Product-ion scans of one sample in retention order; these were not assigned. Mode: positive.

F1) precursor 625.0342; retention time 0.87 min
269.9340:22  331.9525:20  351.9605:24  393.9725:58  413.9797:40  415.9721:42  455.9890:35  475.9957:48  477.9905:68  478.9868:25  540.0064:169  541.0072:54  558.0148:62  622.0283:999  623.0305:365

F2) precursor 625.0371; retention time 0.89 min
331.9551:36  351.9593:22  393.9697:47  413.9778:33  415.9721:37  455.9869:55  475.9936:67  477.9890:52  478.9888:34  540.0060:158  541.0070:47  558.0174:68  559.0179:22  622.0289:999  623.0312:432

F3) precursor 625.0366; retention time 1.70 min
329.9560:23  331.9550:38  393.9693:65  395.9705:34  413.9772:40  415.9750:31  455.9874:55  475.9947:38  477.9890:80  540.0045:169  541.0096:47  542.0097:24  558.0165:56  622.0281:999  623.0312:312

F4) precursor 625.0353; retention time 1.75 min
204.9746:22  245.9379:27  289.9425:22  331.9522:37  373.9638:23  393.9706:63  413.9760:45  415.9699:48  455.9879:48  457.9889:23  475.9953:58  477.9891:74  540.0042:153  541.0082:51  558.0179:61  622.0284:999  623.0320:368

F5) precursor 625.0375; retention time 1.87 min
289.9447:31  331.9539:25  351.9604:22  393.9704:32  413.9760:33  415.9748:28  455.9906:26  475.9923:73  476.9951:20  477.9904:60  540.0059:196  541.0058:47  558.0161:47  559.0169:25  622.0290:999  623.0321:382

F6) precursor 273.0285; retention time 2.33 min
66.9613:21  92.0481:366  93.0522:55  96.0465:24  98.0327:23  108.0440:999  108.0744:30  108.1002:26  109.0471:87  110.0587:61  116.0270:84  156.0101:139  157.0125:47  205.0479:22  220.9075:22

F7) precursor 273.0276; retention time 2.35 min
80.0468:44  84.9599:27  92.0490:400  93.0524:94  97.9873:30  107.9449:25  107.9759:30  108.0441:999  109.0473:124  110.0599:67  116.0265:41  117.0338:28  140.9940:30  156.0108:255  157.0123:44  158.0115:47  166.0245:31

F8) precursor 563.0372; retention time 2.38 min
158.9375:60  291.1577:50  293.0124:999  293.1337:74  294.0180:132  295.0118:88  308.9729:66  311.0235:200  322.9852:62  331.1984:72  363.0067:146  370.9764:74  446.9613:62

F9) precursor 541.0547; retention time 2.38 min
92.0497:62  108.0437:244  116.0316:67  155.9216:48  155.9610:36  156.0111:999  157.0151:73  158.0074:83  181.0785:26  233.0453:26  271.0321:818  271.1531:38  272.0327:145  273.0306:107  293.0130:34  373.8587:59  416.9749:49

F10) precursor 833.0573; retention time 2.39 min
62.0705:27  156.0061:24  191.9302:26  204.0793:28  281.7761:31  293.0133:999  293.0604:40  293.0893:24  294.0150:185  295.0100:100  311.0248:102  312.0288:30  313.0286:37  314.9898:27  335.0204:29  427.9072:24  511.4347:31  645.9517:31

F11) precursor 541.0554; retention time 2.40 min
92.0421:90  108.0438:125  108.0673:55  114.0541:70  116.0279:62  156.0116:999  157.0131:128  158.0091:84  267.0870:79  269.1388:48  271.0318:592  272.0334:68  272.1389:92  273.0294:132  326.9930:79  345.0052:55  481.9068:75

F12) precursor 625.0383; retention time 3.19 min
289.9431:28  329.9609:23  331.9562:32  351.9601:31  391.9705:21  393.9707:45  413.9780:37  415.9733:33  455.9888:33  457.9850:23  475.9938:43  477.9892:62  540.0048:161  541.0089:37  558.0165:65  559.0144:27  622.0282:999  623.0315:369

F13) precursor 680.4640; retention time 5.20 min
642.9716:75  680.4642:999

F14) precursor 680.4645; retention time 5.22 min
202.0135:108  254.9422:122  329.1741:115  551.0021:132  622.0271:77  631.9730:118  663.3110:153  664.9789:111  677.3547:73  678.4682:101  680.4600:999

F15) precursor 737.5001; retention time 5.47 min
140.9963:59  239.0820:57  277.1022:63  288.8939:63  325.8654:61  446.1617:75  604.8212:61  615.0016:61  625.2820:77  647.3543:63  679.2537:57  696.3631:77  737.5025:999

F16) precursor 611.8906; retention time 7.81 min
87.0468:199  115.0794:173  170.0360:178  184.8972:153  203.1360:168  223.8802:158  301.1699:183  307.1739:132  311.2932:153  533.3163:112  545.5837:158  588.3849:280  588.4294:168  588.8867:464  589.3838:148  611.8876:999

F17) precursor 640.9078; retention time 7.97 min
87.0440:345  123.0799:111  171.0158:164  304.1705:115  310.2087:125  321.9182:111  359.2062:84  453.2401:104  475.2709:90  487.3354:70  533.3466:94  603.3879:111  617.4083:251  617.8989:87  617.9302:115  634.5594:111  640.9073:999

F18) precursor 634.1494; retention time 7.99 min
87.0097:223  87.0420:242  117.0898:366  118.9699:199  225.0630:180  226.9599:186  233.1853:192  261.1515:192  303.0576:223  328.8166:205  356.0640:174  357.0678:335  358.0009:192  362.1653:199  398.9799:205  533.3382:186  621.8214:236  634.1516:999

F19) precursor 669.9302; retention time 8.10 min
87.0448:193  88.0437:95  97.1081:86  195.1189:76  197.0962:83  227.1249:81  262.8663:76  279.1248:76  399.2332:100  408.9501:76  430.2834:76  476.2968:100  588.0623:78  646.4341:129  646.9210:161  647.4255:139  647.9547:81  669.9303:999

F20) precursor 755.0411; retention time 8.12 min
89.0631:514  117.0747:514  117.0923:999  175.1266:705  184.0640:455  186.1204:455  193.0796:470  229.1763:632  233.1760:500  264.1787:632  270.0208:485  281.1379:485  291.2175:735  341.1243:455  447.2966:485  586.9712:558  683.4019:470  736.4102:646

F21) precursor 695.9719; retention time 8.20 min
79.1005:166  81.0734:208  87.0423:999  117.0894:260  133.0916:193  145.0869:260  156.1006:182  203.1256:370  251.0523:166  263.1665:177  314.2020:182  325.2222:172  341.1891:291  423.8262:172  533.3217:219  675.4427:198  691.4685:172  693.5973:172

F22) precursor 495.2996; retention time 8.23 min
151.0709:53  184.8895:93  409.2114:55  495.2984:999

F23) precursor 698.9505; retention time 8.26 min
87.0432:203  88.0361:85  117.0889:98  185.1516:83  203.1235:113  276.2342:88  317.8767:90  341.1949:105  361.3240:88  404.7361:83  417.2487:105  439.9660:100  475.2977:123  515.3103:93  573.3698:88  585.4037:80  697.2511:103  698.9487:999

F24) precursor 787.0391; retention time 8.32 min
115.0751:85  117.0909:142  144.0800:116  177.1170:95  193.1323:83  303.1534:85  385.2885:90  389.2675:93  447.2795:139  563.3823:121  574.8664:103  615.1650:83  615.4663:83  679.4772:85  771.5247:98  784.5687:178  785.5143:261  787.0400:999

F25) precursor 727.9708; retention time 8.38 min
87.0437:251  177.1105:50  177.1356:52  203.1314:86  261.1713:54  284.8231:54  342.2159:65  399.2388:69  417.2510:136  418.2437:54  515.3136:54  533.3214:90  590.8087:62  646.4532:52  649.4069:56  704.4784:80  704.9713:72  727.9746:999

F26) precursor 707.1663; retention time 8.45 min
167.0562:257  223.0671:260  225.0451:279  227.0419:190  285.0108:323  286.0117:236  287.0051:382  299.0612:398  300.0617:218  301.0612:305  341.0124:147  355.0672:197  356.0713:215  357.0692:382  359.0283:169  360.0257:151  361.0235:305  707.1699:999

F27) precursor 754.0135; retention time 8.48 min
87.0431:999  88.0451:95  175.1307:237  203.1282:579  261.1668:172  291.2256:100  341.1890:156  359.2000:102  399.2380:102  417.2483:218  457.2804:116  475.2891:128  487.3306:109  515.3204:95  632.3895:100  707.4588:142  733.9814:112  734.5016:128

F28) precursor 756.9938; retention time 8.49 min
87.0434:144  88.0455:73  117.0898:48  145.0886:66  203.1262:92  221.1459:53  261.1670:84  295.8985:52  341.1860:77  342.1943:52  417.2453:88  457.2605:69  475.2896:77  675.4443:58  707.4440:69  733.4709:73  733.9683:48  756.9927:999

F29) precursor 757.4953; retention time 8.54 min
87.0424:354  115.0773:174  135.1212:168  157.1226:213  203.1220:168  209.0798:219  229.1432:157  261.1654:163  295.8948:151  347.7832:163  499.9352:168  531.2823:196  533.3259:286  534.3484:180  544.9700:168  651.4299:168  694.4784:174  757.4950:999

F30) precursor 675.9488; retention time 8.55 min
99.0815:98  117.0910:141  125.0206:118  153.0924:188  216.1707:121  270.9708:141  319.1922:125  344.7792:125  351.1388:129  356.2849:121  371.2392:106  470.3312:137  585.4094:125  652.4570:153  652.9518:196  673.4875:196  673.5427:121  675.9473:999

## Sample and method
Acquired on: maXis
Sample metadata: method: reverse phase C18, ESI positive, maXis Impact HD; run type: blank
Dataset: ImmunosuppressantStudy Skin mzXML PUBLIC
Repository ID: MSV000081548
